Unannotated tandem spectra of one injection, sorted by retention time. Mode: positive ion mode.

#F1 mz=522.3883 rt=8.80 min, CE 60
522.388 999
504.378 95
58.043 34
167.104 16
58.041 15
60.045 15
130.990 13
57.919 13

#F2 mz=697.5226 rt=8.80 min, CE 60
697.523 999
173.129 18
464.408 18
505.715 17
227.164 16

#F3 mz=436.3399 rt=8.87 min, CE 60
436.339 999
200.237 185
123.044 175
116.985 165
79.055 163
317.967 159
109.075 158
92.073 155
176.945 154
67.055 147
81.071 136
148.098 131

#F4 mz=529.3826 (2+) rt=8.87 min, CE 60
89.060 999
133.086 281
87.045 217
177.112 166
85.102 130
92.302 65
92.307 61
80.055 47
177.167 36
155.907 36
744.917 35
832.285 34
309.192 33
165.157 32
289.341 31
186.098 31
139.176 31
194.757 30
88.048 28
200.493 28
74.917 27

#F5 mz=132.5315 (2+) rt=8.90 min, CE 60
98.008 999
89.003 943
117.960 731
100.510 383
135.970 248
118.968 247
97.010 158
115.964 136
109.516 135
88.005 123
107.013 114
59.931 84
99.006 84
97.512 76
89.504 75
112.018 69
98.509 66
90.001 64
140.976 53
88.507 48
101.012 45
99.513 44

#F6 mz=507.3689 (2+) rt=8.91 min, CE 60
89.060 999
133.086 381
73.029 352
71.086 180
87.045 165
177.112 145
85.102 93
92.306 85
73.066 40
537.428 29
878.824 28
410.410 25
562.527 25
429.777 25
408.162 24
540.816 23
520.463 22
146.851 20
91.055 20
183.046 19
137.604 19
90.136 19

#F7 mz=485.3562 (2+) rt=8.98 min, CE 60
89.060 999
133.086 473
73.029 330
87.045 225
71.086 189
85.102 136
177.112 121
102.068 79
92.303 63
73.066 39
90.064 34
80.055 30
124.081 27
97.102 26
888.545 22
485.363 20
757.180 19
188.363 19
94.537 18
78.662 17
289.202 17
89.612 16

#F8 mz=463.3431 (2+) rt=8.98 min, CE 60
89.060 999
133.086 418
73.029 324
71.086 201
85.102 157
177.112 141
87.045 130
92.304 88
73.066 80
102.068 75
80.055 43
520.895 28
93.071 27
107.072 26
155.099 25
221.139 24
102.570 24
124.081 23
81.071 23
137.250 22
234.304 22
130.218 21

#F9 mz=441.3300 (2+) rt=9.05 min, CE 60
89.060 999
98.985 424
133.086 386
73.029 317
95.086 272
71.086 243
81.071 150
155.011 149
177.112 145
93.071 139
87.045 130
119.086 123
69.071 119
107.086 118
85.102 118
105.071 118
67.055 115
109.102 108
79.055 85
121.102 84
91.055 74
447.346 71

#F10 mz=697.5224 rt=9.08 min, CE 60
697.523 999
680.552 41
277.960 39
121.146 33

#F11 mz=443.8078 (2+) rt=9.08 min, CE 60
89.060 999
81.071 487
69.071 323
133.087 233
165.091 202
95.086 191
569.320 185
93.071 162
91.055 151
67.055 150
149.096 141
843.281 141
92.306 138
83.050 136
71.086 132
177.112 130
69.735 123
529.045 118
107.086 118
497.552 112
65.144 111
97.717 110

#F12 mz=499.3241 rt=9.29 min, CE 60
499.330 999
424.043 174
470.046 171
59.050 163
229.141 140
51.919 101

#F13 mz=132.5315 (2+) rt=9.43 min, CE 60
89.003 999
98.008 947
117.960 765
100.511 365
118.968 246
135.970 235
88.005 163
115.965 158
97.010 138
109.516 115
107.013 93
89.504 78
90.001 77
97.512 77
99.006 76
59.931 69
98.509 67
112.018 65
140.976 54
99.513 50
88.504 48
88.507 47

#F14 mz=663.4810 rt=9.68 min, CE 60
663.483 999
349.233 77
104.982 42
84.956 41
74.991 39

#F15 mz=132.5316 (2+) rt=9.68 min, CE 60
89.003 999
98.008 970
117.960 823
100.511 373
118.968 269
135.970 257
88.005 162
115.964 158
97.010 133
109.516 122
97.512 89
59.931 83
107.013 80
98.509 74
99.006 73
112.018 67
89.503 66
90.001 59
88.507 57
119.957 53
105.070 48
99.513 47

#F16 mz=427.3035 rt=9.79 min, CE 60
427.303 999
95.086 98
91.055 91
55.055 70
81.071 68
69.071 66
119.087 64
109.102 63
105.070 56
67.055 55
84.972 48
131.085 46
353.383 45
347.139 45
59.050 43
136.869 41
73.905 37
65.943 35

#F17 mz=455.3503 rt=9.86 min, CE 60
455.350 999
91.055 78
81.071 62
67.055 60
105.070 55
425.816 49
93.070 42
95.086 41
230.217 41
151.978 40
83.003 39
73.029 38
108.968 34

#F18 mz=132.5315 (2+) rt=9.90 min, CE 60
89.003 999
98.008 946
117.960 792
100.511 392
118.968 251
135.970 233
115.965 163
97.010 141
88.005 140
109.516 110
107.013 93
59.931 79
97.512 78
99.006 76
90.001 74
98.509 62
89.504 62
140.976 54
119.958 51
112.018 49
105.070 45
88.507 44

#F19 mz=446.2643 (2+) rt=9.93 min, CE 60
146.097 999
87.045 569
180.128 549
319.217 366
232.152 246
204.138 211
423.264 190
118.065 165
130.065 165
180.629 154
91.055 142
158.097 80
92.306 78
132.081 75
203.130 74
144.081 74
481.307 71
131.073 58
117.058 58
320.221 57
106.066 55
81.071 54

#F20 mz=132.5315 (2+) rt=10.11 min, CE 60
98.008 999
89.003 865
117.960 855
100.511 357
118.968 266
135.970 242
97.010 146
115.964 145
88.005 129
109.516 129
107.013 99
59.931 90
99.006 80
97.512 69
98.509 65
88.507 62
119.957 57
89.504 54
90.001 44
140.976 43
99.513 36
116.972 36

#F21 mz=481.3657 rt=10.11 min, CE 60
481.366 999
191.104 391
329.245 288
313.250 69
89.008 33

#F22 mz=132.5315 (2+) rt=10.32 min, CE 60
98.008 999
89.003 809
117.960 738
100.511 309
118.968 235
135.970 230
115.964 157
97.010 147
88.005 107
109.516 105
107.013 91
59.931 77
98.508 75
97.512 71
99.006 58
119.958 55
90.001 55
140.976 51
89.504 48
112.018 40
88.507 39
116.972 38

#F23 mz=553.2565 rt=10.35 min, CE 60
553.256 999
421.403 155
550.804 149
354.369 140
458.756 137

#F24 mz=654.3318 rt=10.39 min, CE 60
581.240 999
57.071 835
525.181 815
83.050 809
147.116 294
600.922 247
532.108 223
218.191 210
105.069 204
520.856 196
328.363 196
90.079 190
82.009 169
53.906 160

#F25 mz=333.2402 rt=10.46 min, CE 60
333.239 999
69.071 340
73.029 245
91.055 243
227.267 236
81.070 222
223.108 219
247.971 215
214.980 208
110.097 191

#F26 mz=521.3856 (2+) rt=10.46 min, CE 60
89.060 999
133.086 324
73.029 284
87.045 183
85.102 120
177.112 110
92.302 46
73.066 45
81.071 45
80.055 44
92.307 42
91.055 42
102.068 41
117.091 39
521.388 35
364.229 30
131.070 30
335.167 26
153.619 24
432.839 24
373.600 23
81.666 21

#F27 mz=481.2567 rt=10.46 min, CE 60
355.224 999
329.247 662
191.104 545
81.071 494
330.405 491
382.313 459
171.065 457
463.703 448
163.974 416
57.071 402

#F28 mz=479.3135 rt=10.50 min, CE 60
479.314 999
57.071 150
89.061 129
91.055 117
55.055 102
146.975 83
245.075 79
71.086 73
81.071 67
62.895 66

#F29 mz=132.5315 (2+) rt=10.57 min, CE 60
98.008 999
89.003 862
117.960 755
100.511 366
118.968 252
135.970 229
97.010 158
115.965 152
109.516 136
88.005 116
107.013 105
97.512 92
59.931 81
98.509 81
90.001 62
99.006 60
88.507 58
119.958 50
140.976 49
89.503 49
99.513 45
112.018 34

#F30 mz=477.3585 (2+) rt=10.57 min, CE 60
89.060 999
133.086 395
73.029 271
71.086 197
87.045 164
85.102 118
177.112 106
80.055 66
73.066 57
102.068 50
92.304 29
69.071 28
81.071 21
124.081 20
175.097 20
107.071 19
117.092 18
283.177 17
90.064 16
517.909 16
717.204 15
652.765 15

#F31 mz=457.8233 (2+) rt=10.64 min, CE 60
89.060 999
81.071 519
133.086 494
92.306 425
71.086 265
569.308 254
197.082 245
525.288 241
613.339 240
657.364 195
701.400 188
91.055 175
481.264 170
79.055 156
87.045 141
897.610 141
177.112 134
241.360 134
69.070 133
123.117 127
107.086 123
893.501 121

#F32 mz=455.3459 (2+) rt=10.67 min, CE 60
89.060 999
73.029 434
92.305 425
67.055 263
133.086 255
71.087 158
297.077 149
247.083 134
81.071 119
359.960 112
349.169 111
81.244 108
143.772 104
547.984 104
164.758 101
549.001 101
216.008 101

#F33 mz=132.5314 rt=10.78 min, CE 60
98.008 999
117.960 870
89.003 859
118.968 387
115.965 177
59.931 160
97.010 135
107.013 113
88.005 111
116.974 66
119.957 58
90.001 53
112.018 45
76.934 39
99.006 38
57.936 36
101.011 29
86.942 29
104.952 27
79.997 26
100.957 24
106.015 12

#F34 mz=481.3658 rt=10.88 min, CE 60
481.367 999
329.244 262
191.105 143
313.251 94
187.036 86
110.903 69
260.981 66
278.930 61

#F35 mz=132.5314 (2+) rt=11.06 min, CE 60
89.003 999
98.008 938
117.960 781
100.510 414
135.970 238
118.968 227
115.964 146
97.010 134
88.005 123
109.516 114
59.931 94
107.013 78
98.509 75
97.512 74
88.507 62
112.018 60
99.006 60
140.976 55
119.957 52
89.504 51
90.001 48
101.012 45

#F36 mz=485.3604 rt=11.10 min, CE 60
485.361 999
53.929 47
59.050 16
87.045 14
167.079 13
219.112 12
87.896 12
295.352 11
222.978 11

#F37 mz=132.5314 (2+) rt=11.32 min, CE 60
89.003 999
98.008 985
117.960 801
100.511 379
118.968 257
135.970 235
115.964 150
109.516 150
88.005 140
97.010 124
107.013 106
59.931 97
89.503 84
88.507 75
112.018 73
97.512 73
98.509 72
90.001 67
99.006 57
140.976 49
116.972 43
99.513 40

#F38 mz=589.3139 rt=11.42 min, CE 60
589.312 999
67.055 141
81.071 119
93.070 107
95.086 105
55.055 80
79.055 78
520.951 77
91.055 71
105.070 68
127.949 58

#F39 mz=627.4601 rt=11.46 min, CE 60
627.460 999
92.303 518
157.791 109
104.422 108
153.716 105
89.657 99
75.352 98
141.027 98
116.329 95
56.331 92
55.055 89
54.332 87
63.591 85
54.390 79

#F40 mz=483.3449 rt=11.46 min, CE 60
483.343 999
59.050 83
87.045 72
73.029 54
278.291 46
446.718 43
244.867 38

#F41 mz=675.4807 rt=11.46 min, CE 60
675.478 999
122.913 91
623.791 84
534.208 77
478.236 76
127.170 70
185.098 68
59.889 66
55.064 65

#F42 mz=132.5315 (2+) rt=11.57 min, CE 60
98.008 999
89.003 940
117.960 700
100.511 343
118.968 245
135.970 233
115.965 147
97.010 143
88.005 142
109.516 117
107.013 94
59.931 83
97.512 72
98.509 70
99.006 67
89.504 66
90.001 63
99.513 63
88.507 58
140.976 57
119.957 44
73.029 42

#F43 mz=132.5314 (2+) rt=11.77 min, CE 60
98.008 999
89.003 865
117.960 703
100.510 337
118.968 221
135.970 210
109.516 157
97.010 139
115.964 130
88.005 116
107.013 99
59.931 79
98.509 78
89.504 69
99.007 65
112.018 57
88.507 50
140.975 48
97.512 47
79.997 42
99.513 40
158.986 37

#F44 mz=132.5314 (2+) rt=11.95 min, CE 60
98.008 999
89.003 961
117.960 749
100.510 383
118.968 238
135.970 212
88.005 172
115.965 156
97.010 140
107.013 107
109.516 104
99.007 81
112.018 79
59.931 76
97.512 69
98.509 67
119.957 61
140.976 61
89.504 52
101.012 46
90.001 44
99.513 43

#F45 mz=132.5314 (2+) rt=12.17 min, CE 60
89.003 999
98.008 918
117.960 748
100.511 348
118.968 261
135.970 219
88.005 145
115.964 141
109.516 129
97.010 123
107.013 84
59.931 77
97.512 75
88.507 63
98.509 58
89.504 58
99.513 52
140.976 45
119.958 44
90.001 44
112.018 39
79.997 38

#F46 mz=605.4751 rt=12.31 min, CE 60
605.477 999
307.224 578
321.240 283
67.055 28
449.221 22
446.236 21
290.917 21
167.124 19
93.125 19
81.071 18
201.860 17
55.055 16

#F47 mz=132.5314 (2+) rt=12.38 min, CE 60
98.008 999
89.003 942
117.960 818
100.510 356
135.970 255
118.968 240
109.516 165
107.013 155
97.010 147
115.964 141
88.005 112
59.931 87
98.509 86
97.512 81
140.975 64
99.006 63
89.503 58
90.001 55
88.508 54
99.513 51
112.018 47
100.015 46

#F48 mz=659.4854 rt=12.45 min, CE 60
659.484 999
365.229 180
87.045 173
331.225 141
216.811 117
59.050 111
145.064 104
202.084 94
71.050 89

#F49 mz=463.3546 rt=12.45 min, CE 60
200.237 999
463.354 647
201.241 441
144.073 99
51.030 98

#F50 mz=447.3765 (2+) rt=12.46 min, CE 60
165.091 999
107.967 527
166.094 506
447.380 383
121.065 245
137.097 229
429.368 167
164.083 144
119.086 137
92.305 136
67.055 133
69.071 129
81.071 119
167.096 71
109.102 70
138.100 67
205.122 49
136.087 47
122.073 43
149.097 38
93.070 37
192.944 36

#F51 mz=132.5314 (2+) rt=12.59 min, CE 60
98.008 999
89.003 994
117.960 875
100.510 395
135.970 251
118.968 231
97.010 166
115.964 158
88.005 143
109.516 120
107.013 98
98.509 97
89.504 89
59.931 82
97.512 75
90.001 69
99.006 54
99.513 51
140.976 51
100.015 50
88.507 47
119.958 44

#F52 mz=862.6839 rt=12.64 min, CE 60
200.237 999
116.144 174
307.029 34
273.937 33
263.997 31
611.905 30
92.025 30
74.918 29
169.121 29
148.979 28
149.923 26

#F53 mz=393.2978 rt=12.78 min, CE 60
393.297 999
57.071 909
136.049 447
98.096 438

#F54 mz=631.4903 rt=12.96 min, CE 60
333.240 999
321.240 440
520.918 168
520.842 102

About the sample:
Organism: Rattus norvegicus
Instrument: Thermo Q Exactive Orbitrap
Material: feces
Health: CCl4-induced liver fibrosis
Time: 2 weeks
Treatment: normal saline (CCl4 model control)
Run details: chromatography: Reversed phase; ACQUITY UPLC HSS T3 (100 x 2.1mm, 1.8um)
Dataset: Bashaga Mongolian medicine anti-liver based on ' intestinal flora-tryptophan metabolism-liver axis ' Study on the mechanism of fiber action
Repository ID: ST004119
